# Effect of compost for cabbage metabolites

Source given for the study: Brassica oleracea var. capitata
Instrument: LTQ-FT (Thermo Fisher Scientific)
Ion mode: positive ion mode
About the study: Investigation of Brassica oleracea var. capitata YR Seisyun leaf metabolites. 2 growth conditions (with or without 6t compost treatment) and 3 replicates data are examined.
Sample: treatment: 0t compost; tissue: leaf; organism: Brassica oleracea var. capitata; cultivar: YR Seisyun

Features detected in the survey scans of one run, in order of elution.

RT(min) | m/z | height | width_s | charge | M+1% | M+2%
40.34 | 304.646 | 1.0e4 | 22 | - | - | -
40.37 | 266.232 | 3.8e4 | 29 | - | - | -
40.37 | 541.615 | 1.3e4 | 27 | - | - | -
40.40 | 381.035 | 3.8e4 | 10 | - | - | -
40.40 | 463.130 | 2.1e4 | 42 | - | - | -
40.40 | 332.279 | 1.7e4 | 12 | - | - | -
40.42 | 1124.722 | 1.7e4 | 62 | - | - | -
40.42 | 299.147 | 1.6e4 | 12 | - | - | -
40.45 | 532.299 | 1.6e4 | 15 | - | - | -
40.45 | 315.093 | 1.5e4 | 35 | - | - | -
40.45 | 420.332 | 1.5e4 | 8 | - | - | -
40.48 | 437.193 | 2.9e4 | 15 | - | - | -
40.48 | 433.236 | 2.1e4 | 9 | - | - | -
40.48 | 790.225 | 2.1e4 | 12 | - | - | -
40.48 | 485.264 | 2.0e4 | 13 | - | - | -
40.48 | 793.227 | 2.0e4 | 9 | - | - | -
40.48 | 1121.731 | 1.6e4 | 150 | - | - | -
40.48 | 679.013 | 1.4e4 | 9 | - | - | -
40.48 | 1101.736 | 1.4e4 | 17 | - | - | -
40.48 | 188.021 | 1.3e4 | 47 | - | - | -
40.51 | 338.341 | 4.3e4 | 7 | - | - | -
40.51 | 1017.516 | 3.6e4 | 13 | 2 | 161 | -
40.51 | 532.274 | 3.2e4 | 11 | - | - | -
40.51 | 516.295 | 2.5e4 | 9 | - | - | -
40.51 | 1495.816 | 1.5e4 | 17 | - | - | -
40.51 | 790.263 | 1.4e4 | 11 | - | - | -
40.51 | 376.302 | 1.2e4 | 15 | - | - | -
40.51 | 223.485 | 1.1e4 | 30 | - | - | -
40.51 | 216.122 | 9.4e3 | 11 | - | - | -
40.54 | 207.606 | 4.0e4 | 11 | - | - | -
40.54 | 415.221 | 3.6e4 | 13 | - | - | -
40.54 | 216.119 | 3.1e4 | 11 | - | - | -
40.54 | 207.603 | 2.9e4 | 11 | - | - | -
40.54 | 216.116 | 2.4e4 | 13 | - | - | -
40.54 | 453.167 | 2.4e4 | 13 | - | - | -
40.54 | 474.248 | 2.1e4 | 7 | - | - | -
40.54 | 1192.742 | 2.1e4 | 13 | - | - | -
40.54 | 207.604 | 2.0e4 | 11 | - | - | -
40.54 | 515.321 | 1.6e4 | 9 | - | - | -
40.54 | 216.121 | 1.5e4 | 11 | - | - | -
40.57 | 599.409 | 3.9e4 | 12 | 1 | 59 | -
40.57 | 381.035 | 3.8e4 | 18 | - | - | -
40.57 | 460.269 | 3.0e4 | 16 | - | - | -
40.57 | 309.997 | 2.1e4 | 44 | - | - | -
40.57 | 216.117 | 2.0e4 | 13 | - | - | -
40.57 | 792.222 | 1.8e4 | 14 | - | - | -
40.57 | 791.229 | 1.8e4 | 7 | - | - | -
40.57 | 389.111 | 1.5e4 | 39 | - | - | -
40.60 | 378.045 | 1.7e4 | 17 | - | - | -
40.60 | 117.591 | 1.2e4 | 22 | - | - | -
40.63 | 308.000 | 2.4e4 | 24 | - | - | -
40.66 | 253.086 | 2.6e4 | 22 | - | - | -
40.66 | 834.503 | 1.6e4 | 18 | - | - | -
40.66 | 608.267 | 1.1e4 | 11 | - | - | -
40.68 | 117.589 | 1.5e4 | 53 | - | - | -
40.68 | 540.603 | 1.4e4 | 33 | - | - | -
40.68 | 339.345 | 1.3e4 | 45 | - | - | -
40.68 | 612.288 | 1.0e4 | 16 | - | - | -
40.68 | 540.622 | 8.6e3 | 54 | - | - | -
40.71 | 284.329 | 4.5e4 | 12 | 1 | 25 | -
40.71 | 284.325 | 4.0e4 | 9 | 1 | 19 | -
40.71 | 383.367 | 2.5e4 | 38 | - | - | -
40.71 | 561.818 | 9.4e3 | 61 | - | - | -
40.73 | 382.029 | 3.3e4 | 35 | - | - | -
40.73 | 142.164 | 1.1e4 | 9 | - | - | -
40.73 | 304.646 | 1.0e4 | 19 | - | - | -
40.73 | 377.046 | 9.9e3 | 12 | - | - | -
40.76 | 188.019 | 2.6e4 | 68 | - | - | -
40.76 | 189.018 | 1.3e4 | 38 | - | - | -
40.76 | 249.206 | 1.2e4 | 11 | - | - | -
40.76 | 724.456 | 8.9e3 | 8 | - | - | -
40.78 | 573.487 | 1.2e4 | 25 | - | - | -
40.78 | 405.447 | 9.0e3 | 39 | - | - | -
40.81 | 383.367 | 1.9e4 | 16 | - | - | -
40.81 | 189.019 | 1.6e4 | 13 | - | - | -
40.81 | 641.269 | 1.4e4 | 26 | - | - | -
40.81 | 235.185 | 8.9e3 | 21 | - | - | -
40.84 | 188.020 | 2.4e4 | 14 | - | - | -
40.84 | 249.205 | 1.4e4 | 10 | - | - | -
40.89 | 266.232 | 3.5e4 | 14 | - | - | -
40.89 | 833.500 | 2.0e4 | 33 | - | - | -
40.89 | 1495.791 | 1.6e4 | 45 | - | - | -
40.92 | 609.291 | 4.6e4 | 24 | - | - | -
40.92 | 188.021 | 1.2e4 | 18 | - | - | -
40.92 | 379.045 | 1.2e4 | 18 | - | - | -
40.92 | 707.481 | 9.7e3 | 36 | - | - | -
40.95 | 778.522 | 2.9e4 | 19 | 1 | 43 | -
40.95 | 778.499 | 2.5e4 | 128 | - | - | -
40.95 | 389.111 | 1.7e4 | 36 | - | - | -
40.95 | 1104.705 | 1.0e4 | 13 | - | - | -
40.95 | 612.207 | 1.0e4 | 16 | - | - | -
40.95 | 224.185 | 9.9e3 | 18 | - | - | -
41.00 | 253.086 | 2.9e4 | 10 | - | - | -
41.00 | 463.130 | 1.6e4 | 17 | - | - | -
41.00 | 833.472 | 1.3e4 | 53 | 1 | 61 | -
41.03 | 382.029 | 2.9e4 | 17 | - | - | -
41.03 | 315.093 | 1.2e4 | 10 | - | - | -
41.06 | 309.997 | 2.5e4 | 38 | - | - | -
41.06 | 610.273 | 2.0e4 | 47 | - | - | -
41.06 | 655.396 | 1.3e4 | 17 | - | - | -
